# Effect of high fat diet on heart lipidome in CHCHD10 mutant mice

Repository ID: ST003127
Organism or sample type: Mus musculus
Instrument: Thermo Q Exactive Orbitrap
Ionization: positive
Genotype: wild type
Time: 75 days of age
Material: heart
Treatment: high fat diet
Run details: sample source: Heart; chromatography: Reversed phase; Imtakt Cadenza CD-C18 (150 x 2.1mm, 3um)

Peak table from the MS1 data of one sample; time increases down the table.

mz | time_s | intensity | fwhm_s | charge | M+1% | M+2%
481.330 | 1385 | 3.4e6 | 7 | 1 | 16 | -
327.304 | 1385 | 3.2e6 | 9 | - | - | -
617.455 | 1385 | 2.9e6 | 8 | 1 | 60 | -
549.393 | 1385 | 2.8e6 | 7 | - | - | -
387.252 | 1385 | 2.5e6 | 8 | 1 | 25 | -
465.445 | 1385 | 2.1e6 | 7 | 1 | 24 | -
439.284 | 1385 | 2.1e6 | 7 | - | - | -
563.409 | 1385 | 2.1e6 | 9 | 1 | 21 | -
319.190 | 1385 | 2.0e6 | 7 | - | - | -
585.539 | 1385 | 1.7e6 | 8 | 1 | 32 | -
611.555 | 1385 | 1.6e6 | 5 | - | - | -
328.307 | 1385 | 1.4e6 | 8 | - | - | -
353.320 | 1385 | 1.3e6 | 6 | - | - | -
643.473 | 1385 | 1.3e6 | 6 | - | - | -
731.575 | 1385 | 1.2e6 | 7 | - | - | -
273.257 | 1385 | 1.2e6 | 5 | - | - | -
285.257 | 1385 | 1.1e6 | 6 | - | - | -
469.332 | 1385 | 1.1e6 | 9 | - | - | -
333.205 | 1385 | 1.1e6 | 5 | - | - | -
725.549 | 1385 | 8.1e5 | 8 | - | - | -
407.367 | 1385 | 6.9e5 | 7 | - | - | -
393.351 | 1385 | 5.9e5 | 6 | - | - | -
826.669 | 1385 | 5.2e5 | 11 | - | - | -
339.304 | 1385 | 5.2e5 | 11 | - | - | -
257.226 | 1385 | 3.2e5 | 7 | - | - | -
463.429 | 1386 | 2.1e6 | 8 | 1 | 30 | -
355.336 | 1386 | 1.0e6 | 7 | - | - | -
299.273 | 1386 | 7.7e5 | 8 | - | - | -
678.675 | 1387 | 1.9e6 | 7 | 1 | 42 | -
823.658 | 1387 | 1.8e6 | 9 | - | - | -
1018.819 | 1387 | 1.3e6 | 9 | 1 | 68 | -
723.669 | 1387 | 1.1e6 | 14 | - | - | -
597.538 | 1387 | 8.7e5 | 9 | - | - | -
660.665 | 1387 | 8.7e5 | 6 | - | - | -
950.732 | 1387 | 8.4e5 | 13 | 1 | 79 | -
828.684 | 1389 | 6.9e6 | 8 | 1 | 67 | 27
917.798 | 1389 | 4.1e6 | 22 | - | - | -
862.747 | 1389 | 3.4e6 | 21 | 1 | 61 | -
836.732 | 1389 | 2.2e6 | 16 | 1 | 59 | -
637.612 | 1389 | 1.6e6 | 11 | - | - | -
638.615 | 1389 | 1.1e6 | 6 | - | - | -
663.627 | 1389 | 1.1e6 | 14 | 1 | 58 | -
912.763 | 1389 | 9.4e5 | 7 | 1 | 82 | -
750.660 | 1390 | 1.5e6 | 14 | 1 | 62 | -
619.601 | 1390 | 1.3e6 | 11 | - | - | -
532.411 | 1390 | 1.1e6 | 148 | - | - | -
611.597 | 1390 | 1.0e6 | 7 | - | - | -
636.664 | 1390 | 5.4e5 | 8 | - | - | -
972.857 | 1390 | 5.2e5 | 9 | - | - | -
1056.834 | 1391 | 4.6e6 | 11 | 1 | 80 | 30
724.643 | 1391 | 2.3e6 | 12 | 1 | 54 | -
890.722 | 1391 | 2.0e6 | 12 | 1 | 47 | -
916.738 | 1391 | 1.8e6 | 17 | 1 | 65 | -
689.643 | 1391 | 7.6e5 | 9 | - | - | -
383.330 | 1391 | 7.6e5 | 11 | - | - | -
900.767 | 1391 | 6.1e5 | 12 | - | - | -
698.628 | 1391 | 6.1e5 | 8 | - | - | -
732.723 | 1391 | 5.8e5 | 6 | - | - | -
633.636 | 1391 | 4.9e5 | 11 | - | - | -
671.634 | 1391 | 4.7e5 | 6 | - | - | -
594.590 | 1391 | 4.6e5 | 11 | - | - | -
940.738 | 1391 | 4.3e5 | 6 | - | - | -
338.276 | 1391 | 3.8e5 | 6 | - | - | -
652.657 | 1391 | 3.8e5 | 6 | - | - | -
994.820 | 1392 | 1.0e6 | 9 | 1 | 93 | -
706.670 | 1392 | 8.0e5 | 12 | - | - | -
941.794 | 1392 | 5.2e5 | 19 | - | - | -
1187.750 | 1392 | 4.7e5 | 14 | - | - | -
654.639 | 1392 | 4.7e5 | 6 | - | - | -
920.310 | 1392 | 3.6e5 | 7 | 1 | 87 | -
844.715 | 1392 | 3.5e5 | 7 | - | - | -
920.825 | 1393 | 4.0e6 | 15 | 1 | 64 | -
894.809 | 1393 | 3.9e6 | 14 | 1 | 65 | 16
815.695 | 1393 | 3.3e6 | 11 | - | - | -
974.873 | 1393 | 9.2e5 | 15 | 1 | 87 | -
938.779 | 1393 | 8.0e5 | 11 | 1 | 67 | -
960.857 | 1393 | 6.6e5 | 15 | - | - | -
754.728 | 1393 | 5.9e5 | 5 | 1 | 46 | -
986.873 | 1393 | 5.5e5 | 12 | - | - | -
878.780 | 1393 | 5.4e5 | 11 | - | - | -
710.664 | 1393 | 5.2e5 | 9 | - | - | -
1189.761 | 1393 | 5.1e5 | 17 | - | - | -
869.798 | 1393 | 4.9e5 | 5 | - | - | -
1068.349 | 1393 | 4.2e5 | 11 | 1 | 68 | -
710.701 | 1393 | 3.5e5 | 11 | - | - | -
738.058 | 1393 | 3.2e5 | 9 | - | - | -
846.290 | 1393 | 2.9e5 | 19 | - | - | -
665.460 | 1393 | 2.8e5 | 8 | - | - | -
1032.834 | 1394 | 4.4e6 | 9 | 1 | 76 | 29
842.709 | 1394 | 3.3e6 | 11 | - | - | -
992.769 | 1394 | 2.8e6 | 8 | 1 | 62 | -
630.553 | 1394 | 2.7e6 | 21 | 1 | 27 | 10
776.675 | 1394 | 1.7e6 | 14 | - | - | -
838.692 | 1394 | 7.5e5 | 9 | - | - | -
948.855 | 1394 | 6.6e5 | 20 | 1 | 62 | -
680.655 | 1394 | 6.0e5 | 7 | 1 | 62 | -
947.843 | 1394 | 5.7e5 | 19 | - | - | -
873.754 | 1394 | 5.6e5 | 17 | - | - | -
904.793 | 1394 | 4.8e5 | 11 | 1 | 50 | -
995.331 | 1394 | 3.5e5 | 8 | - | - | -
